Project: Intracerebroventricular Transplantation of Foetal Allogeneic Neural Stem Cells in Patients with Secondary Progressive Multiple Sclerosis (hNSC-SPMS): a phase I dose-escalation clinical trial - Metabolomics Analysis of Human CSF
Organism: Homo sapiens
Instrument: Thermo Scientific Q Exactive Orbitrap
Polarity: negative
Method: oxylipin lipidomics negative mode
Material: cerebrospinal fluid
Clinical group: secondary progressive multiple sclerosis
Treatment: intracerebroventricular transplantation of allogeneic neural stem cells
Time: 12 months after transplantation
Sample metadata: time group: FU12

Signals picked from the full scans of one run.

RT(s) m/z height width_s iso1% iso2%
104 123.0664 2.1e4 7 - -
104 213.0882 2.1e4 6 - -
104 141.0659 8.7e4 74 - -
104 192.1137 4.1e4 65 - -
104 151.0391 3.4e4 14 - -
104 183.9121 2.7e4 19 - -
104 163.0506 2.6e4 28 - -
104 140.0343 2.3e4 3 - -
104 135.0189 2.2e4 10 - -
104 204.9656 2.0e4 4 - -
105 168.0771 7.2e4 66 - -
105 117.0446 2.4e4 52 - -
105 225.8972 2.2e4 6 - -
105 155.8924 2.0e4 9 - -
105 191.0820 3.6e4 65 - -
105 192.0773 6.4e4 65 - -
105 183.1132 5.6e4 73 - -
105 126.0297 4.2e4 29 - -
105 200.0825 2.4e4 19 - -
105 164.0708 2.1e4 3 - -
105 103.0136 2.1e4 2 - -
105 246.0998 2.0e4 3 - -
106 166.0978 1.1e5 67 - -
106 179.9356 6.9e4 53 - -
106 112.0391 5.8e4 118 - -
106 233.1043 5.4e4 64 - -
106 198.0880 4.3e4 63 - -
106 129.0658 3.9e4 54 - -
106 143.0816 3.5e4 57 - -
106 209.1041 3.1e4 61 - -
106 217.0726 2.3e4 17 - -
106 266.1513 2.1e4 6 - -
106 150.0663 2.9e5 69 - -
106 165.0661 9.1e4 68 - -
106 220.1089 7.3e4 64 - -
106 247.1201 5.6e4 64 - -
106 136.8918 3.5e4 13 - -
106 122.0712 2.8e4 53 - -
106 175.0869 2.4e4 41 - -
106 286.1312 2.2e4 5 - -
106 155.9019 2.1e4 17 - -
106 202.9645 2.0e4 7 - -
107 105.0445 7.5e4 74 - -
107 197.0927 5.7e4 68 - -
107 212.1038 3.0e4 58 - -
107 310.8545 2.8e4 33 - -
107 172.0509 2.7e4 29 - -
107 254.9266 2.5e4 32 - -
107 242.0553 2.2e4 19 - -
107 116.0341 2.2e4 32 - -
107 160.0872 2.1e4 18 - -
107 208.1088 7.4e4 67 - -
107 161.0712 3.8e4 65 - -
107 232.1091 3.2e4 62 - -
107 149.0347 2.8e4 32 - -
107 281.9501 2.4e4 17 - -
107 199.0618 2.3e4 19 - -
108 123.0552 2.2e5 73 - -
108 221.1042 6.4e4 64 - -
108 129.0294 2.3e4 17 - -
108 269.1510 2.1e4 3 - -
108 252.1355 2.0e4 7 - -
108 149.0711 1.5e5 71 - -
108 138.0662 8.8e4 68 - -
108 146.0714 8.6e4 67 - -
108 188.0824 7.6e4 67 - -
108 204.1138 5.7e4 66 - -
108 157.0611 4.1e4 64 - -
108 161.0825 4.0e4 34 - -
108 179.0930 3.8e4 65 - -
108 245.1042 3.7e4 61 - -
108 196.8942 3.3e4 81 - -
108 209.0929 3.1e4 62 - -
108 190.0617 2.9e4 25 - -
108 151.0696 2.9e4 49 - -
108 104.0421 2.7e4 34 - -
108 238.1197 2.5e4 36 - -
109 177.0775 8.1e4 33 - -
109 138.0298 2.9e4 28 - -
109 274.1314 2.9e4 28 - -
109 205.0979 2.6e4 49 - -
109 263.1153 2.2e4 11 - -
109 103.0136 2.1e4 4 - -
109 159.0668 1.3e5 32 - -
109 235.9444 1.1e5 64 - -
109 260.1155 2.6e4 25 - -
109 207.1247 2.4e4 33 - -
109 216.1139 2.3e4 8 - -
109 231.9674 2.3e4 4 - -
109 162.0777 2.2e4 9 - -
109 124.0505 1.8e5 68 - -
109 121.0508 1.5e5 32 - -
109 194.0930 1.2e5 64 - -
109 190.0980 1.0e5 66 - -
109 235.1200 6.0e4 62 - -
109 232.9977 5.1e4 133 - -
109 216.0888 4.2e4 26 - -
109 232.1202 3.6e4 35 - -
109 228.0889 3.4e4 25 - -
109 191.0567 2.9e4 25 - -
